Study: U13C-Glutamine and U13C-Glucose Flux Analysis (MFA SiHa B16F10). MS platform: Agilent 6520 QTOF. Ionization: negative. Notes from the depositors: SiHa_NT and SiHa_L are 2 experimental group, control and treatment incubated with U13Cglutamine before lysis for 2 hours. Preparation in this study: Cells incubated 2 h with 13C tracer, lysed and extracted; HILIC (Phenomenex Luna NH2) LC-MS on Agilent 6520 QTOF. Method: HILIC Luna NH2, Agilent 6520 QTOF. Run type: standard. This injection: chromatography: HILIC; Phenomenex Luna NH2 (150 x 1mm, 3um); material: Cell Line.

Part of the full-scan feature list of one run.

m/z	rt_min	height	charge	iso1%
561.817	25.23	1.6e3	-	-
452.822	25.23	1.5e3	-	-
597.818	25.23	1.4e3	-	-
276.975	25.23	1.4e3	-	-
372.964	25.24	2.3e3	-	-
708.778	25.24	1.2e3	-	-
270.941	25.24	1.1e3	-	-
863.744	25.26	1.3e3	-	-
484.883	25.26	1.2e3	-	-
272.944	25.26	1.1e3	-	-
314.983	25.28	1.0e3	-	-
357.999	25.28	9.9e2	-	-
177.042	25.29	1.9e3	-	-
516.836	25.29	1.8e3	-	-
355.858	25.31	1.3e3	-	-
516.825	25.33	1.4e3	-	-
503.837	25.33	1.0e3	-	-
198.953	25.33	1.0e3	-	-
317.894	25.34	1.8e3	-	-
561.825	25.34	1.3e3	-	-
674.795	25.34	1.2e3	1	64
345.017	25.36	2.0e3	-	-
252.925	25.36	1.3e3	-	-
438.887	25.36	1.2e3	-	-
422.868	25.36	1.1e3	-	-
265.005	25.38	1.8e3	-	-
256.964	25.38	1.2e3	-	-
983.005	25.38	1.1e3	-	-
318.150	25.38	1.1e3	-	-
314.884	25.39	2.1e3	-	-
630.787	25.39	1.6e3	-	-
866.739	25.39	1.0e3	1	46
340.983	25.39	1.0e3	-	-
256.961	25.41	1.5e3	-	-
294.983	25.41	1.4e3	-	-
601.951	25.41	1.4e3	-	-
702.796	25.41	1.3e3	-	-
362.902	25.41	1.3e3	-	-
444.953	25.41	1.3e3	-	-
270.941	25.41	1.1e3	-	-
